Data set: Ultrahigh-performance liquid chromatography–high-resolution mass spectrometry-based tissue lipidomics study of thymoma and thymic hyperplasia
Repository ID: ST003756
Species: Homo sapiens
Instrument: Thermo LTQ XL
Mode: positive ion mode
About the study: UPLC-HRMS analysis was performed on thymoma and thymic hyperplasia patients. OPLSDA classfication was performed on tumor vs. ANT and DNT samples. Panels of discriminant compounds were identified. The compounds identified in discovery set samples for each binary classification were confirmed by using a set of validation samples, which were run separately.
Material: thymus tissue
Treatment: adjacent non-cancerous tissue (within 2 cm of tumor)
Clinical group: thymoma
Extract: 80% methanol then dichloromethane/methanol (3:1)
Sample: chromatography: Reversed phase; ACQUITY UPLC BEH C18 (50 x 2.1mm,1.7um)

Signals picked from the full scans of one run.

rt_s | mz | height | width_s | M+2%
2 | 102.127 | 5.2e5 | 3 | -
5 | 102.127 | 5.5e5 | 6 | -
11 | 167.013 | 1.4e5 | 23 | -
12 | 118.086 | 1.1e5 | 11 | -
13 | 177.034 | 1.3e5 | 16 | -
16 | 171.149 | 7.2e4 | 17 | -
23 | 102.127 | 6.2e5 | 11 | -
24 | 174.160 | 8.8e4 | 16 | -
26 | 121.122 | 1.3e5 | 9 | -
26 | 338.342 | 1.2e5 | 18 | -
27 | 384.348 | 2.1e6 | 24 | 2
28 | 406.330 | 3.7e5 | 4 | -
28 | 241.204 | 1.1e5 | 4 | -
29 | 162.113 | 1.4e6 | 3 | -
29 | 137.046 | 4.6e5 | 3 | -
30 | 104.107 | 2.1e7 | 4 | -
30 | 105.110 | 1.1e6 | 5 | -
30 | 204.123 | 1.1e6 | 6 | -
30 | 344.229 | 4.8e5 | 6 | -
30 | 388.255 | 3.9e5 | 5 | -
30 | 126.022 | 2.3e5 | 4 | -
30 | 432.280 | 1.3e5 | 5 | -
30 | 114.066 | 1.2e5 | 6 | -
31 | 104.107 | 2.2e7 | 4 | -
31 | 118.086 | 1.1e6 | 5 | -
31 | 137.046 | 6.4e5 | 6 | -
31 | 305.158 | 4.5e5 | 4 | -
31 | 300.202 | 3.7e5 | 6 | -
31 | 159.028 | 3.3e5 | 4 | -
31 | 261.132 | 3.3e5 | 4 | -
31 | 349.183 | 1.6e5 | 4 | -
31 | 158.964 | 1.6e5 | 5 | -
31 | 358.201 | 1.5e5 | 7 | -
31 | 217.105 | 1.2e5 | 5 | -
31 | 256.176 | 1.2e5 | 5 | -
31 | 162.149 | 7.2e4 | 4 | -
31 | 132.102 | 1.3e6 | 7 | -
31 | 275.213 | 1.0e6 | 6 | -
31 | 116.070 | 7.0e5 | 5 | -
31 | 365.158 | 4.4e5 | 5 | 3
31 | 166.086 | 4.0e5 | 7 | -
31 | 409.184 | 2.5e5 | 5 | 5
31 | 262.238 | 2.3e5 | 5 | -
31 | 277.105 | 2.3e5 | 5 | -
31 | 235.181 | 2.1e5 | 5 | -
31 | 147.076 | 2.1e5 | 7 | -
31 | 422.303 | 1.5e5 | 4 | -
31 | 203.150 | 1.5e5 | 3 | -
31 | 453.207 | 8.1e4 | 7 | -
32 | 104.107 | 1.8e7 | 3 | -
32 | 118.086 | 1.0e6 | 7 | -
32 | 218.212 | 8.3e5 | 5 | -
32 | 290.212 | 6.1e5 | 6 | -
32 | 321.131 | 3.5e5 | 5 | 3
32 | 409.162 | 2.7e5 | 4 | -
32 | 490.279 | 1.9e5 | 4 | -
32 | 123.055 | 7.4e4 | 6 | -
33 | 425.137 | 4.2e6 | 5 | 2
33 | 479.360 | 2.2e6 | 4 | 1
33 | 246.244 | 7.9e5 | 6 | -
33 | 449.348 | 2.3e5 | 8 | -
33 | 106.950 | 1.7e5 | 5 | -
33 | 811.307 | 1.2e5 | 5 | -
34 | 290.269 | 2.1e5 | 13 | -
34 | 228.196 | 1.3e5 | 5 | -
34 | 773.491 | 1.0e5 | 6 | -
34 | 790.484 | 7.2e4 | 7 | -
35 | 453.168 | 7.4e6 | 8 | 3
35 | 404.208 | 3.2e6 | 7 | 1
35 | 518.312 | 1.1e6 | 5 | -
35 | 839.343 | 8.5e5 | 5 | 7
35 | 398.242 | 5.4e5 | 4 | -
35 | 437.193 | 4.8e5 | 6 | -
35 | 789.468 | 4.1e5 | 4 | 8
35 | 387.181 | 3.9e5 | 6 | -
35 | 148.060 | 1.3e5 | 9 | -
36 | 393.287 | 1.9e7 | 7 | 1
36 | 414.216 | 2.6e6 | 6 | 23
36 | 768.541 | 1.7e6 | 5 | 5
36 | 867.374 | 1.5e6 | 5 | 8
36 | 376.259 | 5.2e5 | 6 | -
36 | 274.269 | 3.5e5 | 5 | -
36 | 432.225 | 1.0e5 | 8 | -
36 | 432.250 | 9.6e4 | 9 | -
36 | 477.378 | 7.8e4 | 11 | -
36 | 318.293 | 7.8e4 | 7 | -
36 | 318.308 | 7.4e4 | 8 | -
37 | 421.318 | 3.1e6 | 8 | 1
37 | 362.327 | 1.8e6 | 7 | -
37 | 340.282 | 1.7e5 | 3 | -
37 | 710.458 | 1.3e5 | 5 | -
37 | 828.417 | 1.1e5 | 5 | 12
37 | 192.139 | 9.7e4 | 6 | -
37 | 384.309 | 8.8e4 | 5 | -
37 | 356.256 | 8.3e4 | 5 | -
37 | 796.566 | 7.9e4 | 6 | -
37 | 296.256 | 7.6e4 | 5 | -
38 | 274.275 | 4.0e7 | 9 | 1
38 | 432.239 | 1.3e7 | 9 | 2
38 | 318.301 | 9.0e6 | 8 | 1
38 | 415.213 | 2.6e6 | 8 | 2
38 | 649.527 | 1.3e6 | 5 | 4
38 | 846.441 | 7.6e4 | 6 | -
39 | 460.270 | 2.0e6 | 11 | 2
39 | 688.479 | 6.6e5 | 5 | 5
39 | 283.742 | 7.4e4 | 14 | -
39 | 230.248 | 7.4e5 | 8 | -
39 | 274.280 | 4.9e5 | 7 | 86
39 | 230.175 | 2.6e5 | 8 | -
39 | 274.288 | 1.2e5 | 10 | -
39 | 274.262 | 1.1e5 | 8 | -
40 | 274.264 | 1.6e5 | 8 | -
40 | 286.311 | 1.4e5 | 6 | -
40 | 274.290 | 9.4e4 | 9 | -
40 | 274.258 | 9.1e4 | 8 | -
41 | 274.267 | 2.3e5 | 10 | -
41 | 288.290 | 2.2e5 | 8 | -
41 | 316.285 | 1.2e5 | 8 | -
41 | 186.222 | 9.3e4 | 6 | -
41 | 412.326 | 7.2e4 | 7 | -
42 | 324.275 | 2.5e6 | 6 | 1
42 | 345.204 | 5.0e5 | 5 | -
42 | 368.301 | 3.9e5 | 6 | -
42 | 213.149 | 1.2e5 | 9 | -
42 | 329.230 | 1.1e5 | 5 | -
43 | 280.249 | 1.3e6 | 6 | -
43 | 346.332 | 1.2e6 | 6 | -
43 | 290.285 | 5.8e5 | 6 | -
43 | 272.260 | 5.1e5 | 6 | -
43 | 307.248 | 3.5e5 | 6 | -
43 | 263.222 | 3.0e5 | 6 | -
43 | 301.178 | 1.9e5 | 5 | -
43 | 390.358 | 1.6e5 | 5 | -
43 | 236.222 | 1.1e5 | 5 | -
44 | 302.306 | 3.5e6 | 6 | 3
45 | 317.115 | 1.9e5 | 5 | -
45 | 280.263 | 1.1e5 | 9 | -
46 | 279.160 | 1.0e6 | 7 | -
46 | 296.259 | 5.3e5 | 6 | -
46 | 532.384 | 4.3e5 | 5 | 3
46 | 214.253 | 3.7e5 | 6 | -
46 | 576.409 | 1.2e5 | 5 | -
46 | 422.303 | 9.3e4 | 20 | -
46 | 465.260 | 8.9e4 | 5 | -
46 | 509.286 | 7.2e4 | 5 | -
47 | 444.333 | 1.5e6 | 5 | 1
47 | 488.358 | 9.1e5 | 5 | 2
47 | 316.321 | 1.4e5 | 5 | -
47 | 205.086 | 9.4e4 | 5 | -
47 | 421.235 | 8.4e4 | 5 | -
47 | 368.425 | 8.0e4 | 5 | -
48 | 400.306 | 1.6e6 | 5 | 1
48 | 356.280 | 8.9e5 | 6 | -
48 | 396.332 | 7.4e4 | 6 | -
48 | 352.307 | 9.5e5 | 11 | -
48 | 329.209 | 1.2e5 | 5 | -
49 | 308.280 | 2.7e6 | 6 | -
49 | 291.254 | 4.3e5 | 6 | -
49 | 336.311 | 3.9e5 | 6 | -
49 | 520.340 | 3.1e5 | 6 | -
49 | 298.275 | 3.1e5 | 6 | -
49 | 300.290 | 2.3e5 | 6 | -
49 | 256.264 | 1.6e5 | 6 | -
49 | 502.292 | 1.5e5 | 6 | -
49 | 318.316 | 1.5e5 | 6 | -
49 | 343.332 | 1.0e5 | 6 | -
49 | 228.269 | 1.0e5 | 6 | -
49 | 418.389 | 9.3e4 | 6 | -
49 | 112.087 | 7.5e4 | 18 | -
50 | 330.337 | 2.2e6 | 6 | 1
50 | 374.364 | 7.9e5 | 6 | 1
50 | 264.254 | 2.4e5 | 6 | -
50 | 478.292 | 1.3e5 | 6 | -
50 | 342.373 | 1.2e5 | 6 | -
50 | 247.227 | 1.0e5 | 6 | -
50 | 316.309 | 8.1e4 | 6 | -
50 | 298.347 | 8.0e4 | 6 | -
50 | 398.232 | 7.2e4 | 5 | -
51 | 400.379 | 4.5e5 | 6 | -
51 | 548.300 | 1.6e5 | 5 | -
51 | 550.446 | 1.5e5 | 6 | -
52 | 356.353 | 1.3e6 | 6 | 1
52 | 502.316 | 1.7e5 | 5 | -
52 | 530.346 | 8.4e4 | 5 | -
52 | 322.295 | 7.2e4 | 6 | -
53 | 480.156 | 9.9e4 | 6 | 11
54 | 242.285 | 3.2e6 | 7 | 1
54 | 625.624 | 2.3e5 | 5 | 3
54 | 121.122 | 1.9e5 | 20 | -
54 | 468.389 | 7.5e4 | 6 | -
55 | 429.406 | 7.5e5 | 11 | 1
55 | 102.127 | 5.2e5 | 13 | -
55 | 352.321 | 3.9e5 | 8 | -
55 | 260.238 | 3.5e5 | 7 | -
55 | 424.363 | 1.2e5 | 5 | 23
55 | 397.379 | 7.9e4 | 6 | -
56 | 496.340 | 5.1e5 | 6 | 2
56 | 522.355 | 1.8e5 | 6 | -
56 | 380.337 | 1.7e5 | 6 | -
57 | 384.348 | 2.1e6 | 38 | 1
57 | 232.206 | 1.3e5 | 5 | -
58 | 268.300 | 1.4e5 | 7 | -
58 | 490.458 | 1.2e5 | 6 | -
58 | 463.378 | 1.1e5 | 5 | -
58 | 482.404 | 8.4e4 | 6 | -
59 | 256.300 | 4.0e5 | 7 | -
59 | 284.295 | 3.3e5 | 7 | -
59 | 402.394 | 1.8e5 | 7 | -
59 | 438.378 | 8.4e4 | 6 | -
59 | 292.285 | 8.2e4 | 6 | -
60 | 326.378 | 3.0e5 | 7 | -
60 | 338.342 | 1.1e5 | 37 | -
61 | 280.264 | 1.4e6 | 8 | -
61 | 358.368 | 9.8e5 | 6 | 1
61 | 559.520 | 6.5e5 | 7 | 2
61 | 297.290 | 1.9e5 | 8 | -
61 | 394.352 | 8.2e4 | 6 | -
62 | 350.327 | 1.2e5 | 7 | -
63 | 284.331 | 2.0e5 | 11 | -
63 | 354.337 | 1.7e5 | 7 | -
64 | 102.127 | 4.6e5 | 8 | -
64 | 653.655 | 7.4e4 | 6 | -
67 | 270.316 | 4.5e6 | 9 | 1
67 | 256.264 | 3.2e5 | 7 | -
67 | 561.535 | 1.2e5 | 5 | -
68 | 537.535 | 4.2e5 | 5 | 2
68 | 121.122 | 1.7e5 | 18 | -
68 | 356.389 | 7.9e4 | 6 | -
69 | 524.371 | 2.7e5 | 8 | -
69 | 551.587 | 9.0e4 | 5 | -
70 | 282.280 | 3.9e6 | 10 | 1
70 | 299.306 | 5.6e5 | 10 | -
70 | 619.613 | 1.1e5 | 10 | 7
71 | 563.551 | 4.4e6 | 9 | 6
71 | 298.347 | 3.6e5 | 8 | 1
71 | 260.238 | 1.6e5 | 7 | -
72 | 482.324 | 3.0e5 | 7 | 2
72 | 304.261 | 2.4e5 | 8 | -
72 | 228.196 | 2.4e5 | 11 | -
72 | 189.102 | 1.7e5 | 11 | -
73 | 406.330 | 5.1e5 | 13 | -
73 | 244.191 | 1.8e5 | 8 | -
73 | 408.308 | 1.0e5 | 7 | 5
74 | 284.295 | 2.6e5 | 10 | -
74 | 565.403 | 1.3e5 | 7 | 4
76 | 102.127 | 2.9e5 | 4 | -
79 | 102.127 | 3.7e5 | 14 | -
80 | 102.127 | 4.3e5 | 7 | -
81 | 558.437 | 1.0e6 | 7 | 2
85 | 102.127 | 5.3e5 | 5 | -
85 | 298.311 | 4.2e5 | 7 | 1
85 | 167.013 | 1.0e5 | 16 | -
86 | 177.034 | 1.2e5 | 35 | -
88 | 121.122 | 1.1e5 | 7 | -
89 | 102.127 | 5.3e5 | 4 | -
89 | 430.408 | 8.3e4 | 15 | -
91 | 102.127 | 5.5e5 | 7 | -
91 | 167.013 | 1.2e5 | 5 | -
95 | 401.342 | 2.5e5 | 6 | 2
95 | 567.582 | 1.5e5 | 5 | 3
95 | 121.122 | 1.1e5 | 8 | -
96 | 284.295 | 3.0e5 | 7 | -
97 | 310.311 | 5.7e5 | 13 | 1
97 | 593.598 | 3.7e5 | 6 | 4
97 | 327.337 | 7.7e4 | 6 | -
98 | 619.614 | 3.6e5 | 6 | 3
99 | 391.284 | 2.1e5 | 59 | 2
100 | 132.102 | 1.0e5 | 7 | -
103 | 102.127 | 4.6e5 | 13 | -
103 | 167.013 | 1.3e5 | 13 | -
103 | 456.368 | 1.2e5 | 7 | 2
107 | 132.102 | 1.0e5 | 13 | -
108 | 312.326 | 2.7e5 | 8 | 1
113 | 102.127 | 5.3e5 | 18 | -
113 | 167.013 | 1.4e5 | 11 | -
115 | 102.127 | 5.4e5 | 5 | -
118 | 186.044 | 1.1e5 | 47 | -
120 | 177.034 | 1.3e5 | 12 | -
120 | 518.375 | 9.1e4 | 6 | 3
120 | 171.149 | 7.4e4 | 124 | -
124 | 186.044 | 1.1e5 | 18 | -
125 | 102.127 | 5.7e5 | 12 | -
126 | 167.013 | 1.5e5 | 23 | -
127 | 174.160 | 9.0e4 | 121 | -
136 | 132.102 | 9.7e4 | 5 | -
137 | 326.342 | 2.2e5 | 10 | 1
141 | 102.127 | 6.0e5 | 14 | -
141 | 279.178 | 1.5e5 | 9 | 2
142 | 177.034 | 1.2e5 | 4 | -
142 | 132.102 | 1.0e5 | 4 | -
143 | 167.013 | 1.4e5 | 6 | -
144 | 121.122 | 7.8e4 | 8 | -
145 | 102.127 | 5.6e5 | 10 | -
151 | 102.127 | 5.8e5 | 5 | -
151 | 118.086 | 1.1e5 | 12 | -
153 | 167.013 | 1.5e5 | 10 | -
153 | 132.102 | 1.0e5 | 12 | -
153 | 121.122 | 9.0e4 | 6 | -
155 | 102.127 | 5.2e5 | 11 | -
157 | 675.678 | 1.1e6 | 8 | 7
157 | 338.342 | 6.9e5 | 10 | 1
157 | 355.368 | 7.2e4 | 7 | -
160 | 121.122 | 8.9e4 | 17 | -
161 | 102.127 | 5.3e5 | 10 | -
165 | 167.013 | 1.3e5 | 4 | -
166 | 177.034 | 1.2e5 | 12 | -
168 | 167.013 | 1.3e5 | 9 | -
170 | 550.392 | 1.1e5 | 9 | -
170 | 132.102 | 9.6e4 | 8 | -
171 | 118.086 | 9.8e4 | 9 | -
174 | 167.013 | 1.3e5 | 5 | -
176 | 118.086 | 1.0e5 | 10 | -
178 | 102.127 | 5.5e5 | 6 | -
181 | 102.127 | 5.7e5 | 18 | -
181 | 121.122 | 9.1e4 | 28 | -
181 | 340.357 | 8.3e4 | 9 | -
186 | 118.086 | 1.1e5 | 12 | -
187 | 102.127 | 6.5e5 | 13 | -
188 | 167.013 | 1.3e5 | 16 | -
192 | 177.034 | 1.4e5 | 30 | -
192 | 174.160 | 1.0e5 | 35 | -
195 | 102.127 | 5.6e5 | 11 | -
196 | 118.086 | 9.5e4 | 4 | -
198 | 132.102 | 9.0e4 | 8 | -
200 | 102.127 | 5.6e5 | 4 | -
201 | 118.086 | 1.0e5 | 9 | -
202 | 102.127 | 5.8e5 | 9 | -
202 | 167.013 | 1.2e5 | 11 | -
212 | 118.086 | 1.1e5 | 12 | -
213 | 167.013 | 1.2e5 | 24 | -
215 | 102.127 | 5.8e5 | 12 | -
215 | 121.122 | 9.0e4 | 13 | -
217 | 132.102 | 9.5e4 | 13 | -
219 | 670.468 | 8.5e4 | 8 | 5
221 | 102.127 | 6.1e5 | 4 | -
221 | 177.034 | 1.3e5 | 27 | -
222 | 118.086 | 1.1e5 | 11 | -
223 | 121.122 | 9.5e4 | 6 | -
227 | 102.127 | 6.0e5 | 9 | -
229 | 448.391 | 1.0e5 | 9 | 2
230 | 429.375 | 4.3e5 | 10 | 1
231 | 102.127 | 5.6e5 | 4 | -
232 | 102.127 | 5.7e5 | 7 | -
233 | 121.122 | 1.1e5 | 11 | -
233 | 132.102 | 9.9e4 | 28 | -
235 | 102.127 | 6.0e5 | 5 | -
237 | 102.127 | 6.4e5 | 16 | -
237 | 431.353 | 3.5e5 | 8 | 2
237 | 476.410 | 3.2e5 | 8 | 2
241 | 445.368 | 1.9e5 | 16 | -
243 | 177.034 | 1.2e5 | 54 | -
244 | 102.127 | 6.1e5 | 6 | -
244 | 438.503 | 1.1e5 | 7 | 2
248 | 512.504 | 5.2e5 | 9 | 2
250 | 102.127 | 6.1e5 | 5 | -
250 | 121.122 | 1.3e5 | 15 | -
252 | 118.086 | 1.1e5 | 9 | -
252 | 132.102 | 9.8e4 | 13 | -
253 | 102.127 | 6.5e5 | 7 | -
256 | 462.147 | 1.4e5 | 10 | 11
259 | 102.127 | 6.2e5 | 7 | -
263 | 102.127 | 6.3e5 | 6 | -
268 | 118.086 | 1.0e5 | 19 | -
270 | 121.122 | 1.5e5 | 22 | -
274 | 102.127 | 6.4e5 | 14 | -
276 | 118.086 | 1.1e5 | 10 | -
279 | 675.545 | 3.5e5 | 9 | 3
282 | 102.127 | 6.5e5 | 9 | -
287 | 121.122 | 1.5e5 | 4 | -
288 | 102.127 | 6.2e5 | 5 | -
288 | 701.561 | 3.4e5 | 9 | 4
290 | 102.127 | 6.4e5 | 4 | -
291 | 132.102 | 9.5e4 | 8 | -
292 | 174.160 | 1.0e5 | 129 | -
295 | 102.127 | 6.4e5 | 4 | -
295 | 118.086 | 1.0e5 | 7 | -
302 | 1153.723 | 1.6e5 | 4 | 13
303 | 675.544 | 9.9e4 | 6 | -
304 | 701.561 | 4.5e5 | 8 | 4
304 | 830.570 | 1.4e5 | 10 | -
305 | 730.540 | 4.6e5 | 10 | 4
306 | 102.127 | 7.3e5 | 15 | -
306 | 177.034 | 1.2e5 | 43 | -
306 | 675.676 | 7.6e4 | 9 | 8
307 | 384.348 | 2.6e6 | 163 | 2
307 | 338.342 | 3.7e5 | 10 | 1
308 | 406.330 | 3.7e5 | 11 | 1
308 | 121.122 | 1.8e5 | 12 | -
308 | 311.014 | 9.0e4 | 265 | -
308 | 171.149 | 7.3e4 | 202 | -
309 | 189.102 | 1.0e5 | 14 | -
310 | 416.365 | 1.6e5 | 9 | 2
310 | 118.086 | 1.1e5 | 59 | -
311 | 102.127 | 7.2e5 | 12 | -
312 | 806.573 | 3.1e6 | 11 | 12
313 | 429.374 | 4.4e5 | 15 | 1
316 | 121.122 | 1.8e5 | 7 | -
317 | 780.556 | 5.0e5 | 12 | 5
318 | 876.563 | 5.9e5 | 9 | 6
318 | 132.102 | 1.0e5 | 51 | -
